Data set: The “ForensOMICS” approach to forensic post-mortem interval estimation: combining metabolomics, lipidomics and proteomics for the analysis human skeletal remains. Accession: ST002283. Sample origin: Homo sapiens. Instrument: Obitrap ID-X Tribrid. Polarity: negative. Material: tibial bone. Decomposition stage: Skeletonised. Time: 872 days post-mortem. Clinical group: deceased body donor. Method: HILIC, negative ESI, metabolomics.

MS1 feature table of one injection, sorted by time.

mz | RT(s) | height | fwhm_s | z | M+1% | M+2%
930.613 | 535 | 4.9e4 | 16 | - | - | -
844.632 | 536 | 4.5e4 | 9 | - | - | -
1129.620 | 537 | 9.2e4 | 6 | 1 | 62 | -
1191.591 | 538 | 8.7e4 | 6 | 1 | 58 | -
797.648 | 538 | 3.3e5 | 5 | 1 | 52 | 14
1055.616 | 538 | 2.8e5 | 5 | 1 | 57 | 20
915.629 | 538 | 2.4e5 | 6 | 1 | 53 | 40
1061.633 | 538 | 2.2e5 | 6 | 1 | 59 | 18
1123.603 | 538 | 1.4e5 | 6 | 1 | 61 | 19
971.651 | 538 | 1.4e5 | 6 | 1 | 90 | 50
983.617 | 538 | 1.1e5 | 5 | 1 | 58 | 36
874.662 | 538 | 1.0e5 | 5 | 1 | 60 | 21
909.637 | 538 | 9.7e4 | 5 | 1 | 57 | -
666.558 | 538 | 9.6e4 | 7 | 1 | 61 | -
1039.639 | 538 | 7.8e4 | 5 | 1 | 69 | 35
1051.604 | 538 | 6.3e4 | 5 | 1 | 48 | 38
602.526 | 539 | 1.2e5 | 6 | - | - | -
843.706 | 539 | 7.9e4 | 8 | - | - | -
942.646 | 539 | 5.5e4 | 6 | 1 | 38 | -
941.632 | 539 | 4.9e4 | 5 | - | - | -
421.297 | 540 | 7.2e4 | 21 | 1 | 35 | -
511.174 | 540 | 5.6e4 | 26 | - | - | -
732.438 | 540 | 1.5e5 | 69 | - | - | -
761.570 | 540 | 1.2e5 | 5 | 1 | 52 | -
957.602 | 540 | 8.5e4 | 5 | 1 | 53 | -
765.622 | 540 | 6.6e4 | 4 | 1 | 37 | -
600.374 | 540 | 6.4e4 | 18 | 1 | 47 | -
870.665 | 540 | 6.3e4 | 7 | 1 | 73 | 27
1104.608 | 540 | 5.9e4 | 5 | - | - | -
844.709 | 540 | 4.9e4 | 8 | - | - | -
650.571 | 541 | 2.8e5 | 5 | 1 | 47 | 11
1029.601 | 541 | 2.5e5 | 5 | 1 | 53 | 18
889.615 | 541 | 2.0e5 | 5 | 1 | 52 | 38
945.637 | 541 | 1.5e5 | 5 | 1 | 63 | 37
1097.588 | 541 | 1.3e5 | 6 | 1 | 50 | 22
733.552 | 541 | 1.1e5 | 7 | 1 | 61 | 49
769.620 | 541 | 7.9e4 | 5 | - | - | -
883.620 | 541 | 5.4e4 | 5 | - | - | -
695.593 | 541 | 5.1e4 | 5 | - | - | -
685.422 | 542 | 9.3e4 | 79 | - | - | -
640.542 | 542 | 6.9e4 | 6 | - | - | -
838.480 | 542 | 6.3e4 | 3 | - | - | -
1013.624 | 542 | 6.0e4 | 5 | 1 | 89 | 45
678.596 | 542 | 5.3e4 | 8 | - | - | -
668.572 | 542 | 5.1e4 | 5 | 1 | 56 | -
1166.774 | 542 | 4.5e4 | 5 | 1 | 90 | -
771.632 | 542 | 2.3e5 | 5 | 1 | 63 | -
1035.618 | 542 | 1.8e5 | 6 | 1 | 60 | 20
883.687 | 542 | 1.2e5 | 6 | 1 | 57 | -
1103.605 | 542 | 8.3e4 | 6 | - | - | -
1025.590 | 542 | 4.9e4 | 6 | - | - | -
726.623 | 543 | 9.2e4 | 5 | 1 | 51 | -
1165.575 | 543 | 7.0e4 | 6 | 1 | 76 | -
1018.736 | 544 | 1.1e5 | 6 | 1 | 74 | 21
636.555 | 544 | 5.1e4 | 5 | - | - | -
700.607 | 546 | 7.2e4 | 5 | 1 | 46 | -
992.722 | 547 | 1.8e5 | 5 | 1 | 57 | 19
529.460 | 547 | 8.8e4 | 6 | 1 | 32 | -
634.518 | 548 | 5.8e4 | 5 | 1 | 41 | -
483.326 | 549 | 1.2e5 | 15 | - | - | -
445.258 | 549 | 9.0e4 | 15 | - | - | -
1030.737 | 550 | 5.6e4 | 4 | 1 | 64 | -
871.687 | 550 | 1.8e5 | 5 | 1 | 72 | -
922.656 | 551 | 1.7e5 | 5 | 1 | 67 | 23
727.585 | 551 | 7.1e4 | 8 | 1 | 53 | -
686.583 | 551 | 6.8e4 | 6 | 1 | 48 | 51
606.322 | 551 | 5.7e4 | 35 | 1 | 58 | -
927.673 | 552 | 1.7e5 | 5 | 1 | 61 | -
1036.747 | 552 | 1.4e5 | 5 | 1 | 53 | 24
696.612 | 552 | 1.3e5 | 6 | 1 | 50 | -
626.570 | 552 | 7.5e4 | 5 | 1 | 43 | -
673.392 | 552 | 6.8e4 | 35 | - | - | -
990.644 | 552 | 5.6e4 | 6 | 1 | 57 | 37
596.560 | 552 | 4.9e4 | 5 | 1 | 42 | -
896.641 | 553 | 2.8e5 | 5 | 1 | 51 | 17
650.367 | 553 | 4.5e4 | 26 | - | - | -
886.611 | 553 | 4.5e4 | 5 | - | - | -
1072.708 | 554 | 9.4e4 | 5 | 1 | 57 | 27
964.628 | 554 | 8.8e4 | 5 | 1 | 55 | -
764.453 | 554 | 6.2e4 | 17 | - | - | -
498.914 | 554 | 4.9e4 | 33 | - | - | -
703.597 | 555 | 9.2e4 | 4 | 1 | 41 | -
612.547 | 555 | 2.1e5 | 4 | 1 | 37 | 34
901.658 | 555 | 1.1e5 | 5 | 1 | 52 | 19
736.552 | 555 | 6.1e4 | 4 | 1 | 42 | -
969.646 | 555 | 4.6e4 | 5 | 1 | 73 | -
672.491 | 556 | 6.8e4 | 5 | 1 | 39 | 99
768.528 | 556 | 4.7e4 | 5 | - | - | -
866.685 | 556 | 4.4e4 | 8 | - | - | -
677.581 | 557 | 1.5e5 | 5 | 1 | 50 | -
861.747 | 557 | 9.4e4 | 15 | 1 | 56 | -
592.564 | 557 | 7.6e4 | 4 | - | - | -
700.606 | 557 | 6.8e4 | 7 | 1 | 46 | -
756.580 | 557 | 6.0e4 | 7 | - | - | -
704.548 | 557 | 6.0e4 | 5 | 1 | 58 | -
729.613 | 558 | 1.7e5 | 5 | - | - | -
993.694 | 558 | 1.1e5 | 8 | 1 | 71 | -
784.610 | 558 | 8.0e4 | 6 | 1 | 63 | -
724.522 | 558 | 7.1e4 | 4 | - | - | -
826.580 | 558 | 6.0e4 | 8 | 1 | 67 | -
